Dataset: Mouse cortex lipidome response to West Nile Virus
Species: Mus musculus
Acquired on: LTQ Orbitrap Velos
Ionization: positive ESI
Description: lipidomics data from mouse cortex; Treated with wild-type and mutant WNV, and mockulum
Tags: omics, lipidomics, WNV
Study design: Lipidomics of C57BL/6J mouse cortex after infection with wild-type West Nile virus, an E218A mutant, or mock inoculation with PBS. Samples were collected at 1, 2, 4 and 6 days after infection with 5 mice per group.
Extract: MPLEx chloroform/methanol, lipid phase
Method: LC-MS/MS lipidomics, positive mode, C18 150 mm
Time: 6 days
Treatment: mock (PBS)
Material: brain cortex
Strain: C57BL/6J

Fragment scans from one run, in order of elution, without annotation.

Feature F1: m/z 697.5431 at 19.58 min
mz,intensity
600.4429,999
653.3219,825
655.3762,677
654.3101,601
639.4244,529
599.5018,470
681.5729,316
611.2661,303
578.5892,276
574.4346,255
647.4636,234
680.4972,232
500.9167,197
525.9367,191

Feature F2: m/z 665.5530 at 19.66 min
mz,intensity
194.1144,999
164.9199,427
180.0988,426
184.0728,303
223.1170,202
352.2443,168
224.1247,158
150.0886,121
350.2281,103
336.2501,102
296.1457,83
220.1305,78
222.1092,77
297.1484,65

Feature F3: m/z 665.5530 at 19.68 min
mz,intensity
605.0869,999
609.1035,525
648.0115,332
438.4591,177
567.2558,162
609.7136,157
340.8995,154
607.2627,131
564.3198,129
416.1155,125
184.1714,124
295.0270,116
524.5230,115
623.5404,115

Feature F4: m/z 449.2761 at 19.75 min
mz,intensity
431.3448,999
393.0695,862
432.3951,300
430.4507,130
394.0605,112
243.0695,83
407.1575,57
421.3270,54
239.2579,48
440.9849,46
296.3441,45
184.0208,45
424.4356,44
307.1210,44

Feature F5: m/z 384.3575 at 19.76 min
mz,intensity
103.0752,999
382.1309,548
109.1011,520
366.3236,512
339.1948,485
95.0856,449
382.3635,392
300.3672,389
258.9434,384
150.0759,382
364.8884,379
299.0669,370
298.1721,368
358.6600,351

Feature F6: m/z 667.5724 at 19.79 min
mz,intensity
649.3605,999
606.0817,582
308.9676,546
314.9247,387
607.1573,343
339.2786,309
609.4543,280
327.2076,270
592.3708,270
338.2021,261
581.3399,245
417.1587,236
640.0714,218
461.3780,215

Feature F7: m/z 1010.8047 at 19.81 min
mz,intensity
992.5834,999
952.7593,900
530.3764,665
531.3944,664
747.6265,562
993.4506,426
934.6912,400
978.6774,373
923.6621,346
966.6168,295
681.5941,276
949.5474,247
951.8104,219
683.5983,217

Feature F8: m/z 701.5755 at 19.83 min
mz,intensity
683.5487,999
658.4001,964
390.2482,639
657.4802,411
404.2160,409
312.1450,329
406.1646,238
603.3797,224
560.4533,215
422.2891,206
388.3082,194
276.1409,189
581.2354,185
643.4952,184

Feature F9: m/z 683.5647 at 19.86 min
mz,intensity
625.5015,999
294.1967,683
172.0490,197
210.0863,178
316.1257,176
296.1848,169
280.2025,146
607.5957,132
386.2501,121
624.5360,120
354.2703,117
277.2199,110
276.2140,103
193.0266,83

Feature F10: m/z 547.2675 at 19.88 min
mz,intensity
529.3809,999
528.4157,603
530.3365,443
491.2266,368
220.8438,322
340.3947,223
511.2686,199
164.8899,163
490.0493,147
291.0765,103
454.4390,101
486.5685,96
515.3806,94
403.4089,93

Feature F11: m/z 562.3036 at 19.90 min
mz,intensity
544.3763,999
421.3317,565
506.2711,561
543.4205,435
503.9005,340
495.2482,268
433.3036,253
477.2086,241
552.9327,217
499.1550,212
502.3929,201
545.3575,191
509.3763,172
313.2951,170

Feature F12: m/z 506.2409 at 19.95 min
mz,intensity
365.3040,999
488.4551,144
104.1075,112
305.2670,112
184.0716,106
108.0439,90
280.3517,61
209.1203,56
320.1656,52
354.4005,51
110.1274,50
420.8787,50
356.7164,49

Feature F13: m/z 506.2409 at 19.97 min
mz,intensity
488.1611,999
449.0976,279
473.4903,261
446.2624,252
265.1835,241
373.2611,236
240.1786,226
304.1527,215
366.1373,200
471.3804,197
447.2411,196
252.1201,195
426.3179,193
470.2874,173

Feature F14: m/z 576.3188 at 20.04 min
mz,intensity
531.2343,999
558.3928,150
557.5217,100
411.0587,81
559.4792,65
397.2292,59
433.2181,27
533.2615,26
307.0550,25
515.4699,25
235.1809,23
540.5935,22

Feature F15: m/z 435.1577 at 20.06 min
mz,intensity
379.0681,999
171.0720,874
322.9103,686
418.3445,675
154.0636,328
378.0729,285
337.2130,214
417.3703,176
320.9122,163
324.8776,156
321.9864,108
281.0422,103
280.2272,77
246.9983,65

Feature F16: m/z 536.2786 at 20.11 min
mz,intensity
435.1584,999
299.0608,599
281.0503,480
434.1561,431
184.0728,365
149.0444,341
379.0955,287
415.0352,256
378.0931,244
344.9749,118
359.0280,84
377.0910,78
221.0835,75
341.0160,75

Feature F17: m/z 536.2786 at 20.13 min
mz,intensity
435.1862,999
519.1461,849
495.1050,675
434.0999,624
518.3276,539
503.0851,255
491.1360,208
433.1483,189
480.2492,170
475.3868,117
493.4026,96
464.3525,96
476.1307,76
184.1496,74

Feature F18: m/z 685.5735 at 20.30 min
mz,intensity
627.2968,999
430.1146,771
429.1292,552
609.7484,313
296.2652,301
294.2564,238
667.5217,221
295.2443,194
298.3245,184
600.2341,165
587.7389,160
342.1193,152
591.6840,127
356.2977,120

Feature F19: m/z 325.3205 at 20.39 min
mz,intensity
307.1905,999
253.1014,978
123.0784,587
280.2415,424
289.2871,353
165.1642,274
235.1803,256
297.1768,185
269.0817,184
281.2750,184
265.1820,169
211.0805,160
193.1740,153
247.1540,146

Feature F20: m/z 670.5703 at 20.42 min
mz,intensity
611.2962,999
652.3439,703
583.3142,264
404.2384,218
609.2952,176
572.4172,175
341.2785,158
612.4843,138
555.4394,99
585.1938,87
653.1751,86
410.3071,86
299.3166,82
610.5952,81

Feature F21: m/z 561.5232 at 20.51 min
mz,intensity
281.1969,999
282.1764,551
280.1971,539
365.2050,473
543.3070,345
364.1922,225
544.3781,157
263.1577,125
264.1647,122
265.1276,102
501.2842,92
246.1806,68
487.2159,67
421.4467,49

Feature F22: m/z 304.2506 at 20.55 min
mz,intensity
287.2225,999
269.1668,181
259.2788,95
248.1543,91
286.2953,86
85.1042,25

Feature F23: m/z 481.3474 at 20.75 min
mz,intensity
421.2203,999
409.3697,381
463.3059,223
335.3734,110
403.2730,104
398.3556,95
395.3296,95
422.1990,70
363.2623,63
199.0839,60
275.8567,58
281.1254,57
195.0396,54
410.4370,51

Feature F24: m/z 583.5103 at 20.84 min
mz,intensity
565.3163,999
442.3268,733
443.4506,254
473.0912,238
566.3846,208
341.2473,157
476.4356,119
523.3287,99
219.0812,98
485.2500,81
551.2331,80
409.2111,69
471.2622,66
266.9817,64

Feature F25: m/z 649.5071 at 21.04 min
mz,intensity
649.5081,999
194.1145,859
280.1510,585
220.1300,428
184.0728,401
236.1248,391
281.1537,316
250.1405,220
336.2485,203
320.2551,147
334.2346,135
224.1252,134
282.1574,131
206.1145,115

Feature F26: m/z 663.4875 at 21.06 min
mz,intensity
194.1146,999
220.1302,985
495.2649,545
616.5087,408
184.0727,363
206.1147,354
518.3994,258
439.2032,246
318.2395,157
320.2545,136
224.1258,125
663.4897,112
236.1251,111
180.0988,89

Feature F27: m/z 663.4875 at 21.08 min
mz,intensity
607.4175,999
616.5932,582
518.5261,496
645.4080,283
605.5182,195
220.0939,148
632.5944,124
194.1096,114
517.5958,112
318.2311,110
320.2761,98
534.3923,96
551.3616,93
631.3407,92

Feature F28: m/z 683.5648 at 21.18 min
mz,intensity
625.6076,999
596.3865,235
647.3510,151
665.4124,147
624.4960,127
607.4016,116
296.1711,90
294.2487,90
172.1294,81
280.2074,80
598.2443,79
627.2476,78
671.8114,77
404.1562,72

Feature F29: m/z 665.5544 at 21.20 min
mz,intensity
184.0727,999
194.1133,150
220.1293,117
497.2650,67
491.3162,67
106.8469,62
382.0514,59
321.8231,55
503.4726,54
135.0609,53

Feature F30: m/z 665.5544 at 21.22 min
mz,intensity
606.6591,999
629.1255,859
622.5652,843
609.3842,719
647.5038,712
184.0049,617
580.0460,583
607.4344,561
296.2076,468
621.5525,463
482.5421,422
620.3248,408
448.4109,401
578.4029,365

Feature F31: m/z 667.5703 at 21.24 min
mz,intensity
609.5688,999
591.5752,920
296.2891,342
294.2573,327
649.4789,297
526.5009,205
330.2428,188
650.4591,140
622.3331,121
278.3071,114
312.3284,114
279.2594,109
370.2774,105
276.1797,95

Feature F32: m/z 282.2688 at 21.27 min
mz,intensity
265.2218,999
247.1866,396
264.2123,151
246.1683,86
245.2195,47
185.0859,20

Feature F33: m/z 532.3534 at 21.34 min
mz,intensity
487.2708,999
431.1920,240
391.3568,100
487.9193,50
514.2604,41
515.3707,37
469.2975,25

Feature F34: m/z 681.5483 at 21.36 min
mz,intensity
663.4161,999
623.5540,768
540.4222,625
636.3210,571
341.1560,405
310.1963,378
509.3509,362
565.4310,352
664.4689,343
638.5659,275
596.0567,272
583.5453,263
386.0435,219
525.4609,197

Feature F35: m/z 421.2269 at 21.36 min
mz,intensity
365.1651,999
155.0098,130
309.1028,121
267.2870,42
95.0854,28
266.2839,27
109.1008,25
123.1166,22

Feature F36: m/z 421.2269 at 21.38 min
mz,intensity
365.2068,999
403.2566,146
155.0493,48
267.2726,45
363.2611,24
305.1729,21
367.3969,21

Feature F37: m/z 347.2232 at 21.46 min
mz,intensity
330.1495,999
331.2360,375
264.0399,358
206.0668,261
170.1265,142
265.1876,74
208.1221,36
144.1454,33
207.0619,30

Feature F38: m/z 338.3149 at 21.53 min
mz,intensity
321.2758,999
320.3545,497
303.2617,476
275.2923,191
285.2541,139
296.3094,97
207.2569,89
302.3730,74
193.1590,64
212.1568,42
173.1253,40
156.1151,39
109.0471,34
280.2610,33

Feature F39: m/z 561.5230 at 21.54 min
mz,intensity
281.1887,999
280.1371,673
282.2457,509
544.5409,435
543.4722,350
526.4401,146
264.1542,117
503.1967,97
501.2167,72
429.1712,54
411.3108,53
463.3082,51
511.4921,47
498.4481,46

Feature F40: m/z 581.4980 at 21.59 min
mz,intensity
563.3517,999
440.2623,792
393.3643,561
523.5285,290
564.4875,251
518.4379,251
536.5448,249
302.2476,247
441.2925,219
392.3217,209
569.7586,192
500.4970,164
521.3144,137
184.0537,134

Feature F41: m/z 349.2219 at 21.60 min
mz,intensity
332.2476,999
266.0690,384
208.0822,375
170.1390,108
333.2234,64
95.1232,41
193.0991,34
267.2093,29
313.2510,28
261.0739,25
241.2330,22
208.9929,22

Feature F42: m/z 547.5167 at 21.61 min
mz,intensity
146.9812,999
488.2810,662
342.3062,566
461.2620,507
341.3036,336
207.9967,166
443.2495,127
266.1385,103
147.9843,97
184.0735,61
109.1024,60
540.4663,56
272.2596,48
163.2011,48

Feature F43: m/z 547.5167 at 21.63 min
mz,intensity
488.3017,999
529.3525,247
487.3481,148
489.3380,77
530.4039,73
537.8615,50
461.3717,48
376.8050,45
473.3198,39
408.2852,35
362.7494,34
340.3837,34
434.0732,23
339.3400,22

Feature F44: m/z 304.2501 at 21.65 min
mz,intensity
287.2404,999
136.1199,234
203.1880,97
192.9712,96
149.0974,85
177.2308,78
258.2900,67
215.1997,45

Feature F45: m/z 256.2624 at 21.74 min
mz,intensity
239.1918,999
203.1151,787
109.1381,705
144.1894,665
96.0494,625
238.2761,598
228.0887,560
202.2568,494
116.0940,349
170.9689,338
209.2329,301
108.0363,286
174.1205,276
210.1075,239

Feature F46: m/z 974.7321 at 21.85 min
mz,intensity
280.1510,999
220.1300,759
250.1406,617
194.1144,509
350.2290,391
206.1145,236
320.2549,172
233.1378,169
352.2455,144
318.2396,134
165.1123,92
278.1342,82
334.2345,75
248.1241,66

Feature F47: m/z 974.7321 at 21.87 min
mz,intensity
506.2956,999
677.5456,804
350.1860,480
645.5076,412
577.5037,404
974.7321,360
647.4595,307
280.0874,288
956.6262,252
575.4584,244
320.3145,240
250.0918,192
957.5629,184
352.2525,181

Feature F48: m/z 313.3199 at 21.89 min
mz,intensity
241.2858,999
295.1335,849
279.2667,518
146.9169,452
129.0454,450
173.1653,398
85.0769,387
163.1795,372
212.0425,347
301.0060,303
253.2726,269
174.9055,259
151.1277,249
239.0502,185

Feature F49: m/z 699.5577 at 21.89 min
mz,intensity
654.3301,999
184.0728,968
598.2675,489
369.1810,269
637.3016,197
185.0765,127
542.2041,75
313.1195,47
581.2399,40
109.1009,27
579.5363,24
230.0941,21

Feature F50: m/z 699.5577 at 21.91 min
mz,intensity
641.5115,999
654.2469,549
655.3328,330
682.3831,249
184.0757,215
493.1564,198
515.4569,173
559.3676,137
601.4398,135
602.4549,128
493.9963,127
681.2706,98
656.3456,93
346.2140,88

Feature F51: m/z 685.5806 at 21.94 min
mz,intensity
584.2504,999
640.3133,611
583.2476,455
528.1874,142
263.1748,117
527.1852,104
639.3091,87
582.2463,65
359.0254,28
526.1855,23
360.0276,22

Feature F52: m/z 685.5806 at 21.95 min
mz,intensity
640.4214,999
669.1254,60
668.5111,59
235.0657,54
660.1451,48
487.4621,47
639.3459,47
588.6002,46
642.7236,40
637.2924,38
191.2302,32
544.2933,30
416.1229,28
424.3550,26

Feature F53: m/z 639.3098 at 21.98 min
mz,intensity
583.2475,999
527.1849,407
582.2446,214
526.1823,192
394.0882,113
639.3096,104
395.0905,101
393.0848,57
338.0259,54
337.0225,48
471.1220,47
339.0273,42
470.1198,33
525.1773,28

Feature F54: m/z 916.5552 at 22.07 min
mz,intensity
581.2408,999
525.1801,568
393.0847,296
337.0226,187
469.1167,68
637.3017,67
184.0726,50
147.1162,47
239.0477,40
526.1619,36
95.0850,35
508.9324,25
838.1377,24
466.8829,24

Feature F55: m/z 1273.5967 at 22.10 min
mz,intensity
637.3864,999
581.3154,320
525.2321,168
469.2021,27

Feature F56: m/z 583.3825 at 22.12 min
mz,intensity
527.1852,999
526.1826,287
395.0908,177
394.0883,155
471.1220,103
393.0851,68
338.0264,66
339.0274,60
470.1195,57
337.0229,46

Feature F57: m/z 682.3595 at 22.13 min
mz,intensity
582.2449,999
638.3073,515
581.2427,211
526.1829,185
525.1724,78
637.3001,42
394.0842,23

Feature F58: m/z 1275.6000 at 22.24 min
mz,intensity
638.3478,999
637.3176,657
639.3496,603
582.2747,391
581.3417,311
525.3866,187
583.2356,169
526.3036,107
471.1762,25
469.1954,25
640.7700,23
413.0217,23
819.4646,21

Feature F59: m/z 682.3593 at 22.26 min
mz,intensity
581.2406,999
637.3027,486
525.1777,193
393.0847,47

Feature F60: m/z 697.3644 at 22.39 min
mz,intensity
581.2414,999
637.3021,690
184.0728,683
659.2823,110
526.1591,94
185.0765,93
343.1298,70
227.0350,64
640.3687,60
173.1953,59
687.6752,57
515.5602,55
309.1862,54
240.0088,47

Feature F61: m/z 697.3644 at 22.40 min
mz,intensity
653.4615,999
483.1920,459
494.3074,439
556.4431,382
342.2949,368
599.4668,361
577.3227,341
509.1855,289
305.0548,254
679.9351,249
313.3381,216
666.5814,65

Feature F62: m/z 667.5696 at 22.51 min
mz,intensity
296.1805,999
515.3057,997
280.2271,847
368.1689,812
632.6699,666
312.1516,665
591.6766,546
562.6641,540
242.0792,447
637.3540,445
354.2626,444
612.6495,382
240.9517,331
275.9541,322

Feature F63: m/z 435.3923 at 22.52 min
mz,intensity
171.0556,999
418.4302,774
154.0415,488
400.3708,37
417.2679,34
379.1319,21

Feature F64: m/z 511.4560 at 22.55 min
mz,intensity
493.6786,999
382.3430,450
385.2138,439
230.1212,419
494.4329,225
358.1916,225
279.1208,219
451.7032,219
446.3734,207
227.0475,187
129.0296,137
424.2358,135
280.2661,133
455.1963,112

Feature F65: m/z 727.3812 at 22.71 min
mz,intensity
669.3298,999
613.2673,753
184.0730,337
369.1808,250
557.2061,207
543.3634,76
417.6837,44
104.9354,43
269.1443,41
419.4914,37
242.0069,36
219.2695,36
99.9409,35
548.1633,34

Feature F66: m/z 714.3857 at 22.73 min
mz,intensity
613.2679,999
669.3305,980
369.1818,532
557.2057,309
313.1195,109
283.1089,46
181.0256,38
245.0933,28
339.1713,22

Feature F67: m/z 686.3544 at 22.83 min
mz,intensity
669.6223,999
670.5517,526
589.4360,497
629.5656,354
654.3917,299
405.3625,284
344.9449,274
577.4794,264
641.5189,263
191.1835,261
323.1642,248
184.0339,235
361.2914,228
546.3397,228

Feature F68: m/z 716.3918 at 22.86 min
mz,intensity
671.3358,999
615.2732,827
184.0728,463
370.1845,298
614.2698,288
559.2111,235
371.1877,213
369.1814,186
670.3303,132
558.2084,114
575.3936,65
314.1216,53
341.3042,52
313.1186,47

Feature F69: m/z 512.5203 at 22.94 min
mz,intensity
257.2385,999
258.2320,582
256.2321,573

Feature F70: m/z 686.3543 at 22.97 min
mz,intensity
184.0730,999
227.2006,126
668.3953,94
341.3071,76
199.1703,73
357.0705,61
325.2801,60
588.9094,55
439.9290,50
369.0100,48
543.2696,47
285.0742,45
620.1428,45

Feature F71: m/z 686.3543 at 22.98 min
mz,intensity
668.5988,999
588.3474,685
669.3906,381
496.3813,349
420.2524,331
544.8901,328
478.4003,325
184.0379,268
589.1016,244
539.5874,193
431.2823,165
384.1161,157
651.3417,153
302.2224,143

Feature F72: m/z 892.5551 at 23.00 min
mz,intensity
581.2404,999
256.2626,617
637.2985,596
184.0730,519
525.1799,299
636.2934,277
257.2668,196
709.4708,122
635.2903,82
393.0871,70
258.2680,54
548.7820,40
645.0472,39
277.1197,36

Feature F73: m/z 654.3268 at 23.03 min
mz,intensity
599.3559,999
341.3600,992
636.3960,623
567.2880,582
635.7834,401
323.1842,368
314.2018,335
556.5322,316
370.2042,307
475.0555,208
610.2542,203
612.4229,189
575.3636,180
526.9464,177

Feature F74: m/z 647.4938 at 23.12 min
mz,intensity
184.0321,999
507.4199,944
630.4485,473
350.1902,210
318.3639,141
629.5787,133
320.3097,120
341.2284,114
605.5205,110
463.4694,96
519.4070,95
206.0859,93
351.2033,83
551.3865,83

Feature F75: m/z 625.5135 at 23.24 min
mz,intensity
339.3374,999
369.1393,908
607.4584,595
213.0815,580
227.2503,289
521.6055,282
519.8448,233
578.5240,216
480.3609,203
432.3700,198
280.2021,192
561.2957,182
596.7248,170
600.3407,158

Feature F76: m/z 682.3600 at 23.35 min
mz,intensity
581.2408,999
637.3033,922
525.1797,101

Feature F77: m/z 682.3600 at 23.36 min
mz,intensity
637.4315,999
664.4527,241
415.0864,118
639.4326,94
624.6937,93
621.1075,89
663.3502,74
570.2289,66
670.2695,63
414.3021,59
622.3860,56
309.3083,53
584.6194,53
541.6693,52

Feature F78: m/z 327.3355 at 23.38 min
mz,intensity
251.0268,999
310.3506,732
309.2830,626
255.1918,254
175.1027,126
171.0807,110
253.1710,85
136.9870,79
109.1319,78
291.1700,68
191.1130,67
221.1045,66
215.1452,59
281.2274,56

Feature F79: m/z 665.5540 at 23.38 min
mz,intensity
184.0728,999
277.2156,231
185.0768,195
294.2410,107
194.1146,93
199.1676,52
227.1998,51
128.1436,51
135.1169,45
161.1340,44
486.7982,43
107.0851,35
423.2615,35
483.0483,34

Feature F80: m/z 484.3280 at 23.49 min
mz,intensity
343.3103,999
341.3040,255
342.3071,202
184.0728,45
312.3174,45
155.0101,40
95.0852,32
97.1020,24
185.8451,23

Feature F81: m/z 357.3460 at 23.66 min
mz,intensity
339.2227,999
301.2190,398
241.2872,363
233.2566,256
312.3588,203
109.0205,193
341.1319,179
273.1856,169
231.1754,164
217.0745,148
181.0833,115
219.0033,111
276.0109,107
215.2302,97

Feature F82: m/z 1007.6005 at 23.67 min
mz,intensity
526.2871,999
465.2345,506
167.9794,103
588.2307,26
885.4857,25

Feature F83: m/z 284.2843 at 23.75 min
mz,intensity
267.1913,999
249.2014,534
266.2397,409
248.2194,265
247.2013,79
228.2597,28
164.1566,25
178.1407,25
214.1505,25
151.1517,24
185.1655,24
199.1086,23
171.1670,23
157.1006,22

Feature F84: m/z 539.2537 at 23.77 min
mz,intensity
483.1440,999
159.0709,429
230.9826,312
253.1095,160
174.9864,131
287.1909,59
131.1120,50
483.8496,33
521.4230,29

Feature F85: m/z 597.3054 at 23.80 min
mz,intensity
455.1351,999
342.3073,910
341.3029,329
317.2284,134
203.8050,69
322.8945,57
325.0224,56
343.1760,54
220.8743,53
494.4960,53

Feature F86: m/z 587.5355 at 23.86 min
mz,intensity
569.4662,999
396.3382,767
570.4299,766
342.3090,653
341.2472,611
446.7719,559
305.2499,479
489.4332,448
443.3872,256
545.2861,212
304.2666,203
395.3422,199
542.2502,190
527.3796,183

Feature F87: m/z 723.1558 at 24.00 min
mz,intensity
704.5249,999
581.8701,426
705.5070,411
524.4725,331
624.5678,328
663.4612,264
625.5692,249
690.3051,241
183.9934,205
652.4553,205
679.2885,177
606.3618,170
580.7540,153
622.7036,152

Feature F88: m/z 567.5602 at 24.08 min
mz,intensity
426.3421,999
549.3811,770
495.3333,768
285.3193,636
283.2175,282
507.3843,248
284.2521,243
550.3712,224
557.8741,189
184.0958,165
478.1271,161
511.1953,133
465.4069,131
410.3722,126

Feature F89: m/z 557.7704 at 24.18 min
mz,intensity
539.5070,999
540.5695,708
549.4926,410
501.3218,393
313.0473,378
529.4317,340
341.2826,327
498.4805,278
522.1977,157
422.1163,137
131.0241,121
310.2952,104
443.2837,94
502.0327,76

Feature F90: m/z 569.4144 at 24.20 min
mz,intensity
552.3033,999
509.2226,508
532.6058,437
384.3209,376
383.2473,295
472.1156,269
497.3368,255
505.1166,246
513.3746,239
428.9644,216
333.2978,211
203.1622,182
423.2732,170
535.5776,163

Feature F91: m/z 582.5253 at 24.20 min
mz,intensity
301.2517,999
526.1824,835
441.3171,578
393.0844,194
525.1796,137
341.3014,124
394.0946,99
311.9771,72
90.0226,66
123.1598,65
267.1146,63
